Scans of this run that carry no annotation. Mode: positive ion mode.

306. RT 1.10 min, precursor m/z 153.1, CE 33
strong (>30%): 135.9
medium (5-30%): 106.9 124.9

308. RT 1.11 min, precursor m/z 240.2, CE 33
strong (>30%): 197.1 211.2
medium (5-30%): 198.2

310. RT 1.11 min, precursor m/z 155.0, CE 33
strong (>30%): 137.0 137.9
medium (5-30%): 106.9 108.0 108.9 136.2

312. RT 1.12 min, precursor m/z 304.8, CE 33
strong (>30%): 152.9
medium (5-30%): 136.0

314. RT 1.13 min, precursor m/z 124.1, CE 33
strong (>30%): 124.0
medium (5-30%): 123.1

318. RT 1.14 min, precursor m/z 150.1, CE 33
strong (>30%): 104.0 132.1 132.9

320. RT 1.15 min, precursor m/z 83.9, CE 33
strong (>30%): 83.8

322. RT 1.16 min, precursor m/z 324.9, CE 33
strong (>30%): 162.9 240.2 306.2 307.1
medium (5-30%): 163.9 253.2 262.4 263.3 278.1 279.4 281.3 288.8 292.2 296.0

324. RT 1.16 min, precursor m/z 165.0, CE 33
strong (>30%): 106.9 132.9
medium (5-30%): 84.0 85.0 106.0 121.0 131.0 132.1 134.0

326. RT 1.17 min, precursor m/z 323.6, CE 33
strong (>30%): 163.2 295.1 304.7 305.5 306.4
medium (5-30%): 164.0 244.1 259.9 262.3 277.2 278.4 279.1 281.1 291.1

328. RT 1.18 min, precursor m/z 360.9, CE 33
strong (>30%): 163.1 324.9 343.3
medium (5-30%): 162.1 197.8 199.0 213.1 240.4 313.9 315.1 317.0 323.9 342.3 344.2

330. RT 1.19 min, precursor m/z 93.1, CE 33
strong (>30%): 93.2
weak (<5%): 83.0

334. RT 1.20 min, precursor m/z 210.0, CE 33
strong (>30%): 192.9
medium (5-30%): 175.0

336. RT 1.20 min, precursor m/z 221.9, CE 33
strong (>30%): 186.7
medium (5-30%): 112.8 169.1 204.3 205.0

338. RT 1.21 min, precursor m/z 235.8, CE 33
strong (>30%): 179.2 217.0 218.1
medium (5-30%): 159.1 161.0 163.0 176.1 189.1 190.1 198.9 200.1 207.0 219.1 226.3

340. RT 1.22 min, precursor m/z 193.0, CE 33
strong (>30%): 174.9
medium (5-30%): 147.0

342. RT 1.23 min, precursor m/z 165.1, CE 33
strong (>30%): 107.1 132.9
medium (5-30%): 83.9 85.0 106.0 120.9 130.9 132.0
weak (<5%): 134.0

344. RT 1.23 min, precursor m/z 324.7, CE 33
strong (>30%): 163.0 292.0 305.7 306.6 308.3
medium (5-30%): 112.9 219.3 221.1 261.1 278.1 289.2 293.3 295.6 307.5

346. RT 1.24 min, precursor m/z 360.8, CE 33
strong (>30%): 163.1 324.9 342.5 343.4
medium (5-30%): 147.0 168.2 219.0 248.2 316.0 324.2 333.2 341.6 344.2 352.6

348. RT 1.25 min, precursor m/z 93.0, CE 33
strong (>30%): 92.9
medium (5-30%): 75.0
weak (<5%): 57.0 64.0

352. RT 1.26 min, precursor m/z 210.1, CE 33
strong (>30%): 192.9
medium (5-30%): 174.9

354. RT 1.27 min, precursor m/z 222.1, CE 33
strong (>30%): 186.8
medium (5-30%): 112.9 169.0 204.3 204.9

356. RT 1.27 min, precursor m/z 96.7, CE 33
strong (>30%): 97.0
weak (<5%): 69.0

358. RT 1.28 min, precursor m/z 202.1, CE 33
strong (>30%): 101.9
medium (5-30%): 61.8 146.1

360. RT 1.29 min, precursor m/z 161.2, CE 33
strong (>30%): 161.0
weak (<5%): 118.0 118.9 130.0 132.0 133.1 143.1 144.1 146.1 159.2

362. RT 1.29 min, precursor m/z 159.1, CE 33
strong (>30%): 159.0
medium (5-30%): 118.0
weak (<5%): 129.9 132.0 139.9 141.0 142.1 144.0

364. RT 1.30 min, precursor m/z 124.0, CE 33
strong (>30%): 106.8
medium (5-30%): 124.0

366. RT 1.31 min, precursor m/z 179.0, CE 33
strong (>30%): 132.0
medium (5-30%): 129.9 148.0
weak (<5%): 161.0 162.0

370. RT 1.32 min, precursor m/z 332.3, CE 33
strong (>30%): 314.2
medium (5-30%): 152.1 170.1 315.2

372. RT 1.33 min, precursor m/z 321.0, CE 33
strong (>30%): 161.1 303.2
medium (5-30%): 187.1 274.2 276.1 302.3 311.8
weak (<5%): 285.3

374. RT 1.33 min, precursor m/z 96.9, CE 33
strong (>30%): 96.9
weak (<5%): 68.8

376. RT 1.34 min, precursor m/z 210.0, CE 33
strong (>30%): 192.9
medium (5-30%): 175.0 177.8

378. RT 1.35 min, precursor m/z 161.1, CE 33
strong (>30%): 144.1
medium (5-30%): 107.0 131.9 160.9
weak (<5%): 106.1 145.0

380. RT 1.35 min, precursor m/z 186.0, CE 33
strong (>30%): 169.0
medium (5-30%): 140.1

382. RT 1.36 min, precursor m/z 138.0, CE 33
strong (>30%): 120.9

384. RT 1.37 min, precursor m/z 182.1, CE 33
strong (>30%): 164.9
medium (5-30%): 135.9
weak (<5%): 134.0

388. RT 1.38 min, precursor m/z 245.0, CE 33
strong (>30%): 112.9

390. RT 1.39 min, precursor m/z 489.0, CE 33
strong (>30%): 245.0

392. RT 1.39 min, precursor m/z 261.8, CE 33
strong (>30%): 147.0 148.0 243.2 244.1
medium (5-30%): 129.0 130.0 205.2 215.2 216.2 217.2 218.2 230.2 233.2 252.5

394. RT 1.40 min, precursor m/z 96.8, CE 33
strong (>30%): 96.9
weak (<5%): 54.7

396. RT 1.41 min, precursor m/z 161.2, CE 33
strong (>30%): 144.0
medium (5-30%): 107.0 132.0
weak (<5%): 106.0 161.1

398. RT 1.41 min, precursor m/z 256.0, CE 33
strong (>30%): 239.0

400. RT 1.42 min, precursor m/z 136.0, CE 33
strong (>30%): 118.9
medium (5-30%): 135.9
weak (<5%): 89.0

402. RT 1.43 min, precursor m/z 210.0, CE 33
strong (>30%): 192.8
medium (5-30%): 175.0 177.9

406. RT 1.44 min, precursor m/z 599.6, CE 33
strong (>30%): 219.1 516.4 542.4
medium (5-30%): 188.2 220.2 363.3 517.6 543.5 556.4
weak (<5%): 170.0 437.5 557.5 568.5

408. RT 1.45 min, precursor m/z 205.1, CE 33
strong (>30%): 188.0
medium (5-30%): 187.1

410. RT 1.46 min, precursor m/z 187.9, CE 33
strong (>30%): 169.9

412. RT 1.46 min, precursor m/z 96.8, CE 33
strong (>30%): 96.8
weak (<5%): 68.8

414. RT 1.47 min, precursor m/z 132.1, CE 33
strong (>30%): 86.0
medium (5-30%): 132.0

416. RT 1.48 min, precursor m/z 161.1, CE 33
strong (>30%): 144.0
medium (5-30%): 105.9 106.9 132.0
weak (<5%): 161.1

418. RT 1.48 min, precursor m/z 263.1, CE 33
strong (>30%): 132.0
medium (5-30%): 172.9 186.9 231.0 245.1
weak (<5%): 85.9 248.9

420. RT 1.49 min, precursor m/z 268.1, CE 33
strong (>30%): 135.9

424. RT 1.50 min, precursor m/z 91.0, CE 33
strong (>30%): 90.9
weak (<5%): 61.9 73.0

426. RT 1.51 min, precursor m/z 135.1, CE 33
strong (>30%): 88.9
medium (5-30%): 134.9

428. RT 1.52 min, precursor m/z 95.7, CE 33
strong (>30%): 96.0
weak (<5%): 68.0

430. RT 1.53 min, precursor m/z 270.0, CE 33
strong (>30%): 135.0

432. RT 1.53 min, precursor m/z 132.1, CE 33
strong (>30%): 85.9
weak (<5%): 131.9

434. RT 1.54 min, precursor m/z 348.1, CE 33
strong (>30%): 136.0
medium (5-30%): 137.1 330.1
weak (<5%): 268.1

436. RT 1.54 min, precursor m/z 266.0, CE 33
strong (>30%): 176.0 189.8 234.0
medium (5-30%): 135.1 203.1 216.2 220.1 221.0 247.3 248.2 249.2 251.0 251.9 257.7

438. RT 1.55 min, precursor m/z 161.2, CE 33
strong (>30%): 143.9
medium (5-30%): 106.0 106.9 132.0 161.1

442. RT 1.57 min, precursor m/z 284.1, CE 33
strong (>30%): 152.0

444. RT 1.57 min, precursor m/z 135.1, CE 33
strong (>30%): 88.9
medium (5-30%): 135.1

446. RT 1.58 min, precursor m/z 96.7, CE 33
strong (>30%): 96.9
weak (<5%): 68.9

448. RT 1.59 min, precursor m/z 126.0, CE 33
strong (>30%): 108.9
medium (5-30%): 125.9

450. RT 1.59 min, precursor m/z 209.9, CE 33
strong (>30%): 193.0
medium (5-30%): 126.1 174.8 177.9

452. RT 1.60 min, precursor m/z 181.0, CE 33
strong (>30%): 133.0 134.0 163.0
medium (5-30%): 135.0 148.9 162.1
weak (<5%): 164.0

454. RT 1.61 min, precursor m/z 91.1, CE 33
strong (>30%): 90.8
weak (<5%): 60.9 61.9 71.1 72.0 73.0 74.1

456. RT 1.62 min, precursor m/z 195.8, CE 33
strong (>30%): 163.9
medium (5-30%): 163.1 177.1 178.1
weak (<5%): 148.1 179.1 181.9

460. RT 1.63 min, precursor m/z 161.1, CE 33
strong (>30%): 144.0
medium (5-30%): 105.8 106.8 132.0 142.9 161.0
weak (<5%): 130.1

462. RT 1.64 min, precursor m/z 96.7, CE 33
strong (>30%): 96.9
weak (<5%): 68.9

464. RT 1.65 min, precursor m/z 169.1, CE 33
strong (>30%): 152.0
medium (5-30%): 123.0

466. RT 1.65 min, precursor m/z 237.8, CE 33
strong (>30%): 185.1 213.2
medium (5-30%): 72.0 130.1 147.1 186.0 214.3 228.9
weak (<5%): 129.1 226.1

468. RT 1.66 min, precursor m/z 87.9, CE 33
strong (>30%): 87.8
weak (<5%): 71.0

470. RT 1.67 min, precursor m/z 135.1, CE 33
strong (>30%): 89.0
medium (5-30%): 135.0

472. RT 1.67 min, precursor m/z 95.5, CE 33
strong (>30%): 94.8 95.9

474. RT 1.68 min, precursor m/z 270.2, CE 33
strong (>30%): 253.0
weak (<5%): 251.1

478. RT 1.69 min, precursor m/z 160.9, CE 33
strong (>30%): 144.0
medium (5-30%): 88.0 105.9 107.0 131.9 161.1
weak (<5%): 142.9

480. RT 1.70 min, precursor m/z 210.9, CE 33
strong (>30%): 192.8
medium (5-30%): 166.1 175.1 177.9 193.9

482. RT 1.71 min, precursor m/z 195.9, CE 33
strong (>30%): 163.9
medium (5-30%): 162.9 177.1 178.1 181.7

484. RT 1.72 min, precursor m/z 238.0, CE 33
strong (>30%): 87.9

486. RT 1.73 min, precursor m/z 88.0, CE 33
strong (>30%): 87.9
weak (<5%): 70.9

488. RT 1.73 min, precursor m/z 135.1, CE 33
strong (>30%): 88.9
medium (5-30%): 135.1

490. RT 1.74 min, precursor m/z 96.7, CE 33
strong (>30%): 96.8
weak (<5%): 54.9 68.9 95.0

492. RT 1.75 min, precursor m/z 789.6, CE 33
strong (>30%): 706.5 707.5 732.7 733.7
medium (5-30%): 285.2 391.5 627.5 628.5 746.6 747.5 758.7 771.5
weak (<5%): 447.5

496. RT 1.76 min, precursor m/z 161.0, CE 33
strong (>30%): 144.0
medium (5-30%): 106.0 107.0 131.9 143.0 161.2
weak (<5%): 130.0

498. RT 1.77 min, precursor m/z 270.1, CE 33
strong (>30%): 253.0

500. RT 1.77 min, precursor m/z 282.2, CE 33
strong (>30%): 229.1
medium (5-30%): 120.0 163.2 206.8 228.5 246.8
weak (<5%): 265.1

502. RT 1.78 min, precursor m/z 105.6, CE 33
strong (>30%): 106.0
medium (5-30%): 72.9 86.9 87.9 89.0
weak (<5%): 60.0 62.9 89.9 92.1

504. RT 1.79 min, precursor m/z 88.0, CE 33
strong (>30%): 87.9
weak (<5%): 70.9

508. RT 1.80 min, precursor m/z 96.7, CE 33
strong (>30%): 97.0
weak (<5%): 68.9

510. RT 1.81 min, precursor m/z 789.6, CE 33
strong (>30%): 706.5 707.5 732.6 733.7
medium (5-30%): 627.5 628.5 746.6 747.6 758.7
weak (<5%): 447.5 465.6 759.8 771.5

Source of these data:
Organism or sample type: Nicotiana tabacum
Run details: strain: White Burley; material: leaf; method: LC-MS positive ion mode, Thermo LTQ
Data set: M-CMV infected Nicotiana tabacum
